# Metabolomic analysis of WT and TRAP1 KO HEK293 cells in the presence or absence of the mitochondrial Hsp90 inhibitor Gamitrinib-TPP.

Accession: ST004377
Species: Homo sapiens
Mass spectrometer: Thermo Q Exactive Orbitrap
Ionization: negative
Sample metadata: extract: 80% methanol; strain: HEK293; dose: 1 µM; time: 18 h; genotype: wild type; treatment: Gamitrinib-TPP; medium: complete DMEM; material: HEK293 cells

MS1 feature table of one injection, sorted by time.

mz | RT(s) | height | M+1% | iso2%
520.994 | 865 | 3.9e4 | - | -
75.773 | 865 | 3.7e4 | - | -
370.869 | 865 | 3.3e4 | - | -
555.029 | 865 | 3.3e4 | - | -
152.047 | 865 | 3.2e4 | - | -
258.921 | 865 | 2.8e4 | - | -
400.067 | 866 | 6.7e4 | - | -
372.883 | 866 | 3.5e4 | - | -
164.952 | 866 | 3.4e4 | - | -
278.932 | 866 | 3.4e4 | - | -
292.946 | 866 | 2.8e4 | - | -
208.935 | 867 | 2.3e5 | - | -
136.007 | 867 | 7.1e4 | - | -
182.046 | 867 | 3.2e4 | - | -
282.957 | 869 | 9.9e4 | - | -
217.980 | 869 | 5.4e4 | - | -
380.935 | 869 | 4.8e4 | - | -
480.829 | 869 | 3.2e4 | - | -
200.955 | 869 | 3.1e4 | - | -
234.976 | 869 | 3.1e4 | - | -
82.030 | 869 | 3.0e4 | - | -
516.813 | 869 | 3.0e4 | - | -
334.928 | 869 | 2.6e4 | - | -
298.932 | 870 | 2.0e5 | - | -
320.913 | 870 | 4.9e4 | - | -
243.062 | 870 | 4.1e4 | - | -
184.938 | 870 | 3.6e4 | - | -
276.950 | 870 | 3.5e4 | - | -
283.055 | 871 | 5.8e4 | - | -
359.050 | 871 | 4.7e4 | - | -
364.961 | 871 | 4.0e4 | - | -
262.070 | 871 | 3.1e4 | - | -
289.068 | 873 | 1.6e5 | - | -
271.057 | 873 | 4.6e4 | - | -
155.008 | 873 | 3.1e4 | - | -
229.047 | 874 | 3.1e5 | 11 | -
471.066 | 874 | 2.6e5 | 16 | -
262.953 | 874 | 2.0e5 | - | -
340.931 | 874 | 7.3e4 | - | -
353.005 | 874 | 3.4e4 | - | -
205.035 | 875 | 9.1e4 | - | -
359.040 | 875 | 5.7e4 | - | -
400.907 | 877 | 8.2e4 | - | -
246.957 | 877 | 3.4e4 | - | -
323.929 | 877 | 3.4e4 | - | -
156.936 | 878 | 9.1e4 | - | -
345.025 | 878 | 8.0e4 | - | -
158.010 | 878 | 5.8e4 | - | -
320.904 | 878 | 3.9e4 | - | -
415.040 | 878 | 3.1e4 | - | -
349.902 | 879 | 1.1e5 | - | -
186.965 | 879 | 9.9e4 | - | -
228.921 | 879 | 9.4e4 | - | -
350.891 | 879 | 7.7e4 | - | -
245.952 | 879 | 5.8e4 | - | -
210.972 | 879 | 5.0e4 | - | -
269.039 | 879 | 3.0e4 | - | -
194.989 | 879 | 2.9e4 | - | -
387.036 | 879 | 2.9e4 | - | -
166.982 | 879 | 2.8e4 | - | -
253.915 | 881 | 1.1e5 | - | -
287.954 | 881 | 5.1e4 | - | -
366.927 | 881 | 5.1e4 | - | -
194.917 | 881 | 3.7e4 | - | -
306.909 | 881 | 3.7e4 | - | -
198.908 | 881 | 3.5e4 | - | -
166.968 | 881 | 2.9e4 | - | -
352.851 | 881 | 2.8e4 | - | -
380.832 | 881 | 2.7e4 | - | -
288.950 | 882 | 1.8e5 | - | -
200.945 | 882 | 1.7e5 | - | -
336.878 | 882 | 1.1e5 | - | -
314.896 | 882 | 1.1e5 | - | -
232.884 | 882 | 6.5e4 | - | -
298.922 | 882 | 4.6e4 | - | -
217.948 | 882 | 4.4e4 | - | -
188.957 | 882 | 4.0e4 | - | -
236.894 | 882 | 3.2e4 | - | -
76.970 | 882 | 2.7e4 | - | -
282.953 | 883 | 1.2e5 | - | -
148.965 | 883 | 1.1e5 | - | -
324.919 | 883 | 1.1e5 | - | -
98.964 | 883 | 1.0e5 | - | -
332.881 | 883 | 8.4e4 | - | -
238.892 | 883 | 7.9e4 | - | -
358.860 | 883 | 6.8e4 | - | -
246.949 | 883 | 5.7e4 | - | -
342.920 | 883 | 4.9e4 | - | -
256.971 | 883 | 4.6e4 | - | -
384.886 | 883 | 3.8e4 | - | -
294.896 | 883 | 3.4e4 | - | -
232.893 | 883 | 3.3e4 | - | -
218.914 | 883 | 3.3e4 | - | -
118.041 | 883 | 3.1e4 | - | -
119.039 | 883 | 2.9e4 | - | -
334.958 | 885 | 3.4e5 | - | -
272.915 | 885 | 2.7e5 | - | -
254.904 | 885 | 2.6e5 | - | -
178.963 | 885 | 2.1e5 | - | -
175.937 | 885 | 1.7e5 | - | -
218.945 | 885 | 1.4e5 | - | -
176.933 | 885 | 1.2e5 | - | -
195.927 | 885 | 1.1e5 | - | -
324.909 | 885 | 1.1e5 | - | -
336.868 | 885 | 7.5e4 | - | -
394.924 | 885 | 6.4e4 | - | -
336.859 | 885 | 5.2e4 | - | -
358.850 | 885 | 3.7e4 | - | -
254.895 | 885 | 3.4e4 | - | -
245.957 | 885 | 3.3e4 | - | -
238.901 | 886 | 2.1e5 | - | -
535.085 | 886 | 8.4e4 | 36 | -
218.905 | 886 | 6.9e4 | - | -
260.873 | 886 | 6.0e4 | - | -
246.932 | 886 | 3.4e4 | - | -
166.968 | 886 | 3.2e4 | - | -
111.031 | 886 | 2.7e4 | - | -
442.017 | 887 | 1.2e5 | - | -
118.942 | 887 | 8.9e4 | - | -
97.960 | 887 | 8.4e4 | - | -
176.917 | 887 | 4.9e4 | - | -
314.871 | 887 | 4.6e4 | - | -
260.883 | 887 | 4.4e4 | - | -
154.919 | 887 | 2.8e4 | - | -
89.027 | 887 | 2.7e4 | - | -
386.096 | 888 | 1.2e5 | 34 | -
96.957 | 888 | 7.0e4 | - | -
96.935 | 888 | 2.7e4 | - | -
402.995 | 890 | 2.2e5 | 10 | -
604.073 | 890 | 5.3e4 | - | -
252.960 | 890 | 5.0e4 | - | -
140.967 | 890 | 3.8e4 | - | -
299.956 | 890 | 3.5e4 | - | -
586.937 | 890 | 3.1e4 | - | -
624.893 | 890 | 2.7e4 | - | -
272.922 | 891 | 2.0e5 | - | -
271.925 | 891 | 2.0e5 | 21 | -
330.892 | 891 | 1.8e5 | - | -
564.955 | 891 | 1.4e5 | 30 | 15
773.211 | 891 | 5.1e4 | - | -
264.952 | 891 | 3.2e4 | - | -
408.869 | 891 | 3.2e4 | - | -
96.966 | 891 | 3.0e4 | - | -
344.030 | 891 | 2.8e4 | - | -
281.973 | 892 | 3.0e5 | 27 | -
426.880 | 892 | 8.9e4 | - | -
350.900 | 892 | 8.8e4 | - | -
240.977 | 892 | 4.4e4 | - | -
418.918 | 892 | 3.3e4 | - | -
200.987 | 894 | 2.3e5 | - | -
354.062 | 894 | 8.1e4 | - | -
336.017 | 894 | 5.5e4 | - | -
526.926 | 894 | 4.2e4 | - | -
282.972 | 894 | 4.0e4 | - | -
332.890 | 894 | 2.8e4 | - | -
275.018 | 895 | 1.0e5 | - | -
504.944 | 895 | 9.6e4 | - | -
300.950 | 895 | 7.1e4 | - | -
228.052 | 895 | 3.5e4 | - | -
254.991 | 896 | 1.2e5 | - | -
262.039 | 896 | 3.6e4 | - | -
110.940 | 896 | 3.2e4 | - | -
137.941 | 898 | 2.0e5 | - | -
246.062 | 898 | 1.6e5 | - | -
314.880 | 898 | 1.6e5 | - | -
235.913 | 898 | 1.1e5 | 18 | -
374.847 | 898 | 3.2e4 | - | -
339.200 | 898 | 2.9e4 | - | -
176.936 | 899 | 2.6e5 | - | -
176.944 | 899 | 1.4e5 | - | -
124.007 | 899 | 1.1e5 | - | -
313.891 | 899 | 1.0e5 | - | -
437.142 | 899 | 7.1e4 | - | -
135.032 | 899 | 7.0e4 | - | -
176.951 | 899 | 6.2e4 | - | -
340.931 | 899 | 6.1e4 | - | -
168.981 | 899 | 6.0e4 | - | -
314.889 | 899 | 5.5e4 | - | -
98.967 | 899 | 4.9e4 | - | -
236.903 | 899 | 4.5e4 | - | -
260.910 | 899 | 4.2e4 | - | -
486.856 | 899 | 3.8e4 | - | -
202.943 | 899 | 2.9e4 | - | -
347.919 | 899 | 2.8e4 | - | -
348.912 | 900 | 3.0e5 | 18 | 11
175.947 | 900 | 2.1e5 | - | -
408.880 | 900 | 1.5e5 | 21 | -
426.890 | 900 | 1.1e5 | 26 | -
236.911 | 900 | 8.2e4 | - | -
294.881 | 900 | 6.2e4 | - | -
372.858 | 900 | 5.0e4 | - | -
162.956 | 900 | 3.8e4 | - | -
276.950 | 900 | 3.7e4 | - | -
155.008 | 900 | 3.2e4 | - | -
229.954 | 900 | 3.2e4 | - | -
456.846 | 900 | 2.9e4 | - | -
504.868 | 900 | 2.8e4 | - | -
253.924 | 902 | 2.2e5 | 21 | -
254.921 | 902 | 1.5e5 | - | -
270.935 | 902 | 1.3e5 | - | -
